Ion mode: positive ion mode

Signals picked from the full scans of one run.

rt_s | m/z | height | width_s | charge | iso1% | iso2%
906 | 505.442 | 6.8e1 | 10 | - | - | -
906 | 439.381 | 5.9e1 | 13 | - | - | -
906 | 565.532 | 5.9e1 | 12 | - | - | -
906 | 650.617 | 4.5e1 | 5 | - | - | -
906 | 603.540 | 3.6e1 | 20 | - | - | -
907 | 584.461 | 8.1e1 | 5 | - | - | -
907 | 479.417 | 7.9e1 | 9 | - | - | -
907 | 426.389 | 4.9e1 | 7 | - | - | -
907 | 380.321 | 4.9e1 | 2 | - | - | -
907 | 591.549 | 4.5e1 | 8 | - | - | -
907 | 425.362 | 3.9e1 | 4 | - | - | -
907 | 391.271 | 3.8e1 | 6 | - | - | -
907 | 484.375 | 1.2e2 | 14 | - | - | -
907 | 658.480 | 9.0e1 | 5 | - | - | -
907 | 533.474 | 7.6e1 | 4 | - | - | -
907 | 335.270 | 7.0e1 | 38 | - | - | -
907 | 660.610 | 6.1e1 | 6 | - | - | -
907 | 453.400 | 6.0e1 | 5 | - | - | -
907 | 553.533 | 5.8e1 | 6 | - | - | -
907 | 579.546 | 5.5e1 | 9 | - | - | -
907 | 494.795 | 5.4e1 | 5 | - | - | -
907 | 379.296 | 4.5e1 | 8 | - | - | -
907 | 583.444 | 4.5e1 | 4 | - | - | -
907 | 662.627 | 4.2e1 | 6 | - | - | -
907 | 399.306 | 3.5e1 | 5 | - | - | -
908 | 424.360 | 7.6e1 | 5 | - | - | -
908 | 527.417 | 5.5e1 | 14 | - | - | -
908 | 582.574 | 5.2e1 | 3 | - | - | -
908 | 621.256 | 5.0e1 | 7 | - | - | -
908 | 646.601 | 5.0e1 | 9 | - | - | -
908 | 513.501 | 4.4e1 | 5 | - | - | -
908 | 511.373 | 3.9e1 | 3 | - | - | -
908 | 747.538 | 3.9e1 | 6 | - | - | -
908 | 535.489 | 8.5e1 | 4 | - | - | -
908 | 505.436 | 7.6e1 | 7 | - | - | -
908 | 571.456 | 6.7e1 | 14 | - | - | -
908 | 445.303 | 5.5e1 | 6 | - | - | -
908 | 656.573 | 5.1e1 | 6 | - | - | -
908 | 489.414 | 4.5e1 | 5 | - | - | -
908 | 435.355 | 3.8e1 | 11 | - | - | -
908 | 256.910 | 3.6e1 | 4 | - | - | -
909 | 223.987 | 1.1e2 | 8 | 1 | 26 | -
909 | 574.514 | 8.2e1 | 9 | - | - | -
909 | 423.348 | 6.9e1 | 7 | - | - | -
909 | 526.518 | 6.6e1 | 13 | - | - | -
909 | 245.880 | 5.5e1 | 6 | - | - | -
909 | 146.981 | 5.3e1 | 18 | - | - | -
909 | 581.537 | 5.2e1 | 5 | - | - | -
909 | 357.254 | 4.3e1 | 15 | - | - | -
909 | 635.604 | 3.9e1 | 6 | - | - | -
909 | 640.561 | 3.8e1 | 4 | - | - | -
909 | 663.436 | 3.7e1 | 7 | - | - | -
909 | 383.199 | 3.7e1 | 8 | - | - | -
909 | 470.456 | 1.1e2 | 8 | - | - | -
909 | 467.420 | 8.0e1 | 33 | - | - | -
909 | 396.328 | 6.9e1 | 26 | - | - | -
909 | 394.337 | 4.8e1 | 19 | - | - | -
909 | 241.882 | 3.6e1 | 11 | - | - | -
910 | 452.400 | 1.3e2 | 18 | - | - | -
910 | 566.547 | 9.6e1 | 7 | - | - | -
910 | 608.581 | 8.9e1 | 7 | - | - | -
910 | 606.565 | 8.2e1 | 6 | - | - | -
910 | 702.508 | 7.6e1 | 5 | - | - | -
910 | 646.589 | 5.6e1 | 6 | - | - | -
910 | 626.544 | 5.2e1 | 4 | - | - | -
910 | 623.600 | 4.6e1 | 5 | - | - | -
910 | 411.350 | 4.6e1 | 7 | - | - | -
910 | 474.396 | 4.0e1 | 3 | - | - | -
910 | 618.576 | 7.7e1 | 11 | - | - | -
910 | 454.356 | 7.5e1 | 6 | - | - | -
910 | 540.431 | 7.3e1 | 11 | - | - | -
910 | 601.521 | 4.1e1 | 11 | - | - | -
910 | 633.584 | 4.1e1 | 8 | - | - | -
911 | 464.409 | 9.9e1 | 40 | - | - | -
911 | 590.542 | 9.4e1 | 15 | - | - | -
911 | 593.554 | 6.4e1 | 7 | - | - | -
911 | 380.313 | 4.7e1 | 3 | - | - | -
911 | 790.556 | 4.7e1 | 17 | - | - | -
911 | 409.347 | 4.4e1 | 9 | - | - | -
911 | 499.386 | 3.9e1 | 6 | - | - | -
911 | 291.250 | 3.7e1 | 14 | - | - | -
911 | 115.966 | 7.7e1 | 39 | - | - | -
911 | 453.397 | 7.1e1 | 9 | - | - | -
911 | 644.591 | 5.0e1 | 9 | - | - | -
911 | 357.248 | 4.6e1 | 6 | - | - | -
912 | 140.995 | 1.3e2 | 72 | - | - | -
912 | 440.344 | 9.6e1 | 7 | - | - | -
912 | 165.990 | 6.5e1 | 26 | - | - | -
912 | 559.478 | 6.2e1 | 5 | - | - | -
912 | 557.448 | 5.6e1 | 6 | - | - | -
912 | 286.901 | 5.5e1 | 18 | - | - | -
912 | 616.438 | 4.9e1 | 3 | - | - | -
912 | 256.914 | 4.9e1 | 4 | - | - | -
912 | 421.342 | 4.5e1 | 6 | - | - | -
912 | 111.325 | 4.0e1 | 27 | - | - | -
912 | 747.525 | 3.5e1 | 4 | - | - | -
912 | 580.549 | 9.3e1 | 4 | - | - | -
912 | 456.440 | 8.8e1 | 25 | - | - | -
912 | 366.309 | 7.3e1 | 16 | - | - | -
912 | 455.430 | 4.5e1 | 5 | - | - | -
912 | 114.016 | 4.3e1 | 19 | - | - | -
913 | 572.462 | 1.3e2 | 7 | - | - | -
913 | 438.383 | 1.1e2 | 15 | - | - | -
913 | 547.484 | 7.6e1 | 9 | - | - | -
913 | 539.518 | 6.0e1 | 15 | - | - | -
913 | 623.611 | 4.7e1 | 2 | - | - | -
913 | 500.413 | 4.5e1 | 5 | - | - | -
913 | 513.493 | 4.4e1 | 4 | - | - | -
913 | 156.988 | 4.3e1 | 3 | - | - | -
913 | 678.237 | 3.7e1 | 6 | - | - | -
913 | 338.333 | 3.5e1 | 9 | - | - | -
913 | 511.479 | 8.7e1 | 8 | - | - | -
913 | 491.416 | 7.2e1 | 14 | - | - | -
913 | 567.545 | 5.6e1 | 21 | - | - | -
913 | 485.470 | 5.1e1 | 4 | - | - | -
913 | 617.562 | 4.9e1 | 8 | - | - | -
913 | 443.324 | 4.6e1 | 7 | - | - | -
913 | 447.344 | 4.5e1 | 5 | - | - | -
913 | 631.582 | 4.4e1 | 3 | - | - | -
913 | 541.420 | 3.8e1 | 4 | - | - | -
913 | 583.574 | 3.4e1 | 8 | - | - | -
914 | 284.907 | 1.1e2 | 47 | - | - | -
914 | 445.311 | 7.9e1 | 11 | - | - | -
914 | 467.426 | 7.2e1 | 9 | - | - | -
914 | 436.374 | 6.8e1 | 9 | - | - | -
914 | 596.588 | 6.7e1 | 18 | - | - | -
914 | 465.403 | 6.5e1 | 7 | - | - | -
914 | 553.522 | 6.1e1 | 5 | - | - | -
914 | 463.385 | 5.3e1 | 15 | - | - | -
914 | 461.374 | 3.4e1 | 4 | - | - | -
914 | 558.480 | 1.1e2 | 3 | - | - | -
914 | 618.568 | 8.9e1 | 4 | - | - | -
914 | 476.405 | 8.7e1 | 14 | - | - | -
914 | 516.441 | 8.3e1 | 5 | - | - | -
914 | 545.462 | 6.1e1 | 6 | - | - | -
914 | 662.620 | 5.7e1 | 7 | - | - | -
914 | 716.526 | 5.3e1 | 17 | - | - | -
914 | 471.461 | 4.6e1 | 16 | - | - | -
914 | 664.635 | 4.6e1 | 7 | - | - | -
914 | 426.391 | 4.5e1 | 3 | - | - | -
914 | 434.357 | 4.4e1 | 8 | - | - | -
914 | 473.357 | 4.1e1 | 4 | - | - | -
914 | 619.415 | 3.9e1 | 4 | - | - | -
914 | 432.345 | 3.6e1 | 4 | - | - | -
915 | 481.438 | 9.5e1 | 36 | - | - | -
915 | 586.501 | 8.6e1 | 9 | 1 | 61 | -
915 | 702.513 | 7.5e1 | 7 | - | - | -
915 | 616.558 | 7.2e1 | 5 | - | - | -
915 | 746.532 | 6.8e1 | 6 | 1 | 58 | -
915 | 531.450 | 6.5e1 | 8 | - | - | -
915 | 589.523 | 5.7e1 | 15 | - | - | -
915 | 609.579 | 5.4e1 | 4 | - | - | -
915 | 448.376 | 5.0e1 | 14 | - | - | -
915 | 513.506 | 4.6e1 | 3 | - | - | -
915 | 499.494 | 4.4e1 | 7 | - | - | -
915 | 429.311 | 4.4e1 | 4 | - | - | -
915 | 688.640 | 4.1e1 | 5 | - | - | -
915 | 273.163 | 3.6e1 | 7 | - | - | -
915 | 553.430 | 3.5e1 | 6 | - | - | -
915 | 594.565 | 1.0e2 | 3 | - | - | -
915 | 628.515 | 9.8e1 | 4 | - | - | -
915 | 622.594 | 8.2e1 | 8 | - | - | -
915 | 396.325 | 8.2e1 | 9 | - | - | -
915 | 630.566 | 6.7e1 | 12 | - | - | -
915 | 540.420 | 6.5e1 | 3 | - | - | -
915 | 591.536 | 6.3e1 | 10 | - | - | -
915 | 640.559 | 5.9e1 | 4 | - | - | -
915 | 449.370 | 5.4e1 | 16 | - | - | -
915 | 475.388 | 4.4e1 | 7 | - | - | -
916 | 578.539 | 1.4e2 | 19 | - | - | -
916 | 490.424 | 1.1e2 | 48 | - | - | -
916 | 530.454 | 1.1e2 | 13 | - | - | -
916 | 223.986 | 1.1e2 | 45 | - | - | -
916 | 533.467 | 1.0e2 | 9 | - | - | -
916 | 488.407 | 6.3e1 | 4 | - | - | -
916 | 421.335 | 5.1e1 | 4 | - | - | -
916 | 394.334 | 4.8e1 | 8 | - | - | -
916 | 621.600 | 4.3e1 | 5 | - | - | -
916 | 113.016 | 1.2e2 | 48 | - | - | -
916 | 476.410 | 8.4e1 | 10 | - | - | -
916 | 660.612 | 7.2e1 | 7 | - | - | -
916 | 451.378 | 6.3e1 | 6 | - | - | -
916 | 141.959 | 6.1e1 | 5 | - | - | -
916 | 501.391 | 4.3e1 | 5 | - | - | -
916 | 302.892 | 4.3e1 | 8 | - | - | -
916 | 486.491 | 3.8e1 | 5 | - | - | -
917 | 112.518 | 1.3e2 | 46 | - | - | -
917 | 526.519 | 1.0e2 | 8 | - | - | -
917 | 497.470 | 1.0e2 | 16 | - | - | -
917 | 483.454 | 9.2e1 | 16 | - | - | -
917 | 571.462 | 8.9e1 | 4 | - | - | -
917 | 467.418 | 8.6e1 | 11 | - | - | -
917 | 516.432 | 8.6e1 | 5 | - | - | -
917 | 529.412 | 8.0e1 | 13 | - | - | -
917 | 612.518 | 7.4e1 | 12 | - | - | -
917 | 487.371 | 5.9e1 | 4 | - | - | -
917 | 111.279 | 5.2e1 | 28 | - | - | -
917 | 527.509 | 4.9e1 | 4 | - | - | -
917 | 676.646 | 4.8e1 | 4 | - | - | -
917 | 630.452 | 3.5e1 | 3 | - | - | -
917 | 380.319 | 5.1e1 | 6 | - | - | -
917 | 678.660 | 4.2e1 | 6 | - | - | -
917 | 686.514 | 3.9e1 | 6 | - | - | -
918 | 552.528 | 1.2e2 | 22 | - | - | -
918 | 535.483 | 1.1e2 | 7 | - | - | -
918 | 479.424 | 7.8e1 | 13 | - | - | -
918 | 443.323 | 5.6e1 | 6 | - | - | -
918 | 291.245 | 3.3e1 | 4 | - | - | -
918 | 614.466 | 1.2e2 | 10 | - | - | -
918 | 604.563 | 9.4e1 | 4 | - | - | -
918 | 547.486 | 8.4e1 | 4 | - | - | -
918 | 500.403 | 4.9e1 | 3 | - | - | -
918 | 635.601 | 4.3e1 | 3 | - | - | -
918 | 457.340 | 4.0e1 | 5 | - | - | -
918 | 433.344 | 3.5e1 | 7 | - | - | -
919 | 462.390 | 6.9e1 | 31 | - | - | -
919 | 568.167 | 5.3e1 | 5 | - | - | -
919 | 617.560 | 5.1e1 | 3 | - | - | -
919 | 411.360 | 4.7e1 | 5 | - | - | -
919 | 649.610 | 4.1e1 | 14 | - | - | -
919 | 688.493 | 3.7e1 | 3 | - | - | -
919 | 241.887 | 3.6e1 | 5 | - | - | -
919 | 686.495 | 3.5e1 | 4 | - | - | -
919 | 566.545 | 1.4e2 | 10 | - | - | -
919 | 484.471 | 1.3e2 | 18 | 1 | 42 | -
919 | 561.496 | 7.8e1 | 12 | - | - | -
919 | 422.347 | 6.4e1 | 4 | - | - | -
919 | 442.428 | 5.8e1 | 6 | - | - | -
919 | 475.379 | 5.5e1 | 6 | - | - | -
919 | 357.256 | 5.1e1 | 6 | - | - | -
919 | 611.614 | 4.8e1 | 4 | - | - | -
919 | 760.549 | 4.3e1 | 4 | - | - | -
919 | 707.465 | 3.5e1 | 12 | - | - | -
920 | 542.431 | 1.2e2 | 10 | - | - | -
920 | 580.558 | 1.2e2 | 12 | - | - | -
920 | 658.494 | 1.2e2 | 12 | - | - | -
920 | 582.570 | 8.9e1 | 6 | - | - | -
920 | 616.553 | 7.8e1 | 6 | - | - | -
920 | 554.444 | 7.7e1 | 4 | - | - | -
920 | 145.956 | 7.1e1 | 14 | - | - | -
920 | 605.557 | 6.2e1 | 15 | - | - | -
920 | 670.582 | 6.1e1 | 3 | - | - | -
920 | 101.508 | 5.7e1 | 40 | - | - | -
920 | 619.575 | 5.4e1 | 9 | - | - | -
920 | 474.391 | 5.1e1 | 8 | - | - | -
920 | 473.351 | 4.6e1 | 4 | - | - | -
920 | 270.275 | 3.4e1 | 6 | - | - | -
920 | 584.478 | 1.2e2 | 10 | - | - | -
920 | 594.573 | 1.2e2 | 12 | - | - | -
920 | 438.376 | 1.1e2 | 6 | 1 | 47 | -
920 | 533.461 | 9.5e1 | 4 | - | - | -
920 | 540.432 | 9.0e1 | 13 | - | - | -
920 | 598.489 | 8.9e1 | 5 | - | - | -
920 | 512.399 | 8.4e1 | 20 | - | - | -
920 | 371.092 | 7.8e1 | 8 | 1 | 40 | -
920 | 529.422 | 7.4e1 | 5 | - | - | -
920 | 436.368 | 7.0e1 | 5 | - | - | -
920 | 517.434 | 6.8e1 | 37 | - | - | -
920 | 662.633 | 5.9e1 | 7 | - | - | -
920 | 663.449 | 4.7e1 | 6 | - | - | -
920 | 437.369 | 4.7e1 | 2 | - | - | -
920 | 446.342 | 4.6e1 | 3 | - | - | -
920 | 489.406 | 4.5e1 | 5 | - | - | -
920 | 397.336 | 4.3e1 | 8 | - | - | -
920 | 302.895 | 4.2e1 | 3 | - | - | -
921 | 470.456 | 1.3e2 | 26 | 1 | 39 | -
921 | 450.391 | 8.5e1 | 10 | - | - | -
921 | 453.405 | 6.4e1 | 7 | - | - | -
921 | 494.795 | 5.7e1 | 40 | - | - | -
921 | 513.386 | 5.0e1 | 6 | - | - | -
921 | 474.384 | 4.9e1 | 5 | - | - | -
921 | 156.989 | 4.4e1 | 11 | - | - | -
921 | 551.512 | 8.0e1 | 17 | - | - | -
921 | 568.447 | 5.5e1 | 4 | - | - | -
921 | 647.606 | 4.9e1 | 6 | - | - | -
921 | 610.500 | 4.3e1 | 6 | - | - | -
921 | 415.293 | 4.0e1 | 9 | - | - | -
921 | 313.905 | 3.9e1 | 4 | - | - | -
922 | 509.472 | 1.4e2 | 15 | - | - | -
922 | 579.550 | 6.3e1 | 4 | - | - | -
922 | 513.507 | 5.5e1 | 8 | - | - | -
922 | 286.906 | 5.1e1 | 4 | - | - | -
922 | 663.633 | 4.4e1 | 6 | - | - | -
922 | 678.666 | 4.1e1 | 5 | - | - | -
922 | 493.440 | 9.8e1 | 4 | - | - | -
922 | 554.540 | 9.4e1 | 16 | - | - | -
922 | 610.605 | 8.3e1 | 5 | - | - | -
922 | 465.400 | 8.0e1 | 6 | - | - | -
922 | 664.645 | 5.6e1 | 6 | - | - | -
922 | 447.342 | 5.3e1 | 4 | - | - | -
922 | 409.340 | 4.9e1 | 9 | - | - | -
922 | 623.613 | 4.6e1 | 10 | - | - | -
922 | 172.984 | 4.1e1 | 28 | - | - | -
922 | 256.908 | 4.1e1 | 3 | - | - | -
922 | 575.394 | 3.9e1 | 6 | - | - | -
923 | 571.465 | 7.5e1 | 4 | - | - | -
923 | 593.563 | 7.1e1 | 10 | - | - | -
923 | 674.617 | 5.7e1 | 4 | - | - | -
923 | 499.382 | 5.2e1 | 14 | - | - | -
923 | 660.477 | 5.2e1 | 5 | - | - | -
923 | 500.500 | 4.6e1 | 11 | - | - | -
923 | 672.487 | 4.2e1 | 7 | - | - | -
923 | 556.450 | 1.3e2 | 24 | - | - | -
923 | 436.374 | 6.9e1 | 4 | - | - | -
923 | 605.565 | 6.5e1 | 4 | - | - | -
923 | 499.486 | 6.3e1 | 8 | - | - | -
923 | 425.355 | 5.8e1 | 3 | - | - | -
923 | 451.386 | 5.7e1 | 19 | - | - | -
923 | 617.566 | 5.5e1 | 5 | - | - | -
923 | 379.294 | 5.4e1 | 8 | - | - | -
924 | 514.417 | 6.2e1 | 9 | - | - | -
924 | 463.390 | 5.3e1 | 3 | - | - | -
924 | 101.010 | 4.8e1 | 56 | - | - | -
924 | 539.523 | 7.7e1 | 4 | - | - | -
924 | 408.351 | 6.8e1 | 47 | - | - | -
924 | 423.337 | 6.8e1 | 4 | - | - | -
924 | 581.561 | 6.6e1 | 16 | - | - | -
924 | 357.252 | 6.1e1 | 10 | - | - | -
924 | 146.984 | 5.6e1 | 6 | - | - | -
924 | 672.617 | 5.2e1 | 14 | - | - | -
924 | 394.337 | 4.7e1 | 4 | - | - | -
924 | 273.163 | 4.3e1 | 3 | - | - | -
924 | 730.528 | 3.7e1 | 9 | - | - | -
925 | 186.980 | 1.4e2 | 40 | - | - | -
925 | 567.544 | 7.8e1 | 11 | - | - | -
925 | 650.631 | 7.0e1 | 11 | - | - | -
925 | 527.518 | 5.9e1 | 9 | - | - | -
925 | 790.570 | 5.7e1 | 6 | - | - | -
925 | 609.583 | 5.4e1 | 6 | - | - | -
925 | 500.393 | 5.1e1 | 14 | - | - | -
925 | 533.358 | 5.0e1 | 6 | - | - | -
925 | 489.400 | 4.9e1 | 5 | - | - | -
925 | 637.610 | 4.9e1 | 6 | - | - | -
925 | 542.559 | 3.8e1 | 4 | - | - | -
925 | 663.435 | 3.7e1 | 5 | - | - | -
925 | 542.436 | 1.3e2 | 7 | - | - | -
925 | 282.271 | 7.3e1 | 4 | - | - | -
925 | 245.878 | 7.1e1 | 24 | - | - | -
925 | 585.467 | 6.7e1 | 3 | - | - | -
925 | 621.591 | 6.6e1 | 8 | - | - | -
925 | 541.534 | 4.8e1 | 7 | - | - | -
925 | 256.911 | 4.8e1 | 2 | - | - | -
926 | 470.452 | 1.2e2 | 16 | - | - | -
926 | 563.510 | 1.2e2 | 15 | - | - | -
926 | 535.489 | 1.2e2 | 5 | - | - | -
926 | 411.353 | 6.3e1 | 7 | - | - | -
926 | 501.390 | 5.7e1 | 15 | - | - | -
926 | 486.386 | 4.3e1 | 4 | - | - | -
926 | 704.667 | 4.0e1 | 6 | - | - | -
926 | 427.386 | 3.8e1 | 8 | - | - | -
926 | 511.487 | 1.2e2 | 14 | - | - | -
926 | 144.983 | 1.2e2 | 31 | - | - | -
926 | 568.553 | 9.3e1 | 12 | - | - | -
926 | 622.604 | 9.1e1 | 14 | - | - | -
926 | 502.413 | 9.0e1 | 7 | - | - | -
926 | 571.455 | 8.6e1 | 6 | - | - | -
926 | 366.312 | 7.6e1 | 5 | - | - | -
926 | 559.479 | 7.5e1 | 6 | - | - | -
926 | 595.575 | 6.5e1 | 10 | - | - | -
926 | 688.640 | 4.7e1 | 11 | - | - | -
926 | 407.324 | 4.2e1 | 21 | - | - | -
926 | 377.308 | 4.2e1 | 7 | - | - | -
926 | 419.320 | 3.8e1 | 8 | - | - | -
927 | 572.488 | 1.2e2 | 6 | - | - | -
927 | 561.498 | 1.1e2 | 14 | - | - | -
927 | 568.562 | 1.0e2 | 3 | - | - | -
927 | 422.357 | 7.2e1 | 7 | - | - | -
927 | 282.274 | 6.5e1 | 6 | - | - | -
927 | 626.538 | 6.1e1 | 6 | - | - | -
927 | 638.629 | 5.9e1 | 8 | - | - | -
927 | 421.342 | 5.8e1 | 6 | - | - | -
927 | 286.902 | 5.7e1 | 8 | - | - | -
927 | 619.577 | 5.6e1 | 4 | - | - | -
927 | 596.581 | 1.0e2 | 3 | - | - | -
927 | 465.391 | 8.4e1 | 8 | - | - | -
927 | 477.401 | 7.2e1 | 9 | - | - | -
927 | 612.526 | 6.8e1 | 5 | - | - | -
927 | 557.448 | 6.5e1 | 5 | - | - | -
927 | 442.421 | 6.0e1 | 15 | - | - | -
927 | 475.385 | 6.0e1 | 9 | - | - | -
927 | 603.538 | 5.9e1 | 16 | - | - | -
927 | 670.588 | 5.6e1 | 7 | - | - | -
927 | 629.557 | 4.9e1 | 3 | - | - | -
927 | 429.304 | 4.3e1 | 8 | - | - | -
927 | 428.401 | 4.3e1 | 3 | - | - | -
927 | 611.602 | 3.7e1 | 8 | - | - | -
928 | 586.494 | 1.3e2 | 6 | - | - | -
928 | 483.452 | 1.0e2 | 10 | - | - | -
928 | 533.471 | 1.0e2 | 12 | - | - | -
928 | 271.270 | 9.2e1 | 9 | - | - | -
928 | 502.420 | 8.0e1 | 49 | - | - | -
928 | 591.547 | 7.9e1 | 10 | - | - | -
928 | 616.568 | 7.7e1 | 7 | - | - | -
928 | 487.368 | 7.6e1 | 8 | - | - | -
928 | 449.366 | 5.3e1 | 9 | - | - | -
928 | 678.229 | 4.1e1 | 21 | - | - | -
928 | 452.397 | 1.3e2 | 25 | - | - | -
928 | 656.569 | 7.9e1 | 5 | - | - | -
928 | 437.362 | 6.7e1 | 5 | - | - | -
928 | 435.351 | 5.8e1 | 13 | - | - | -
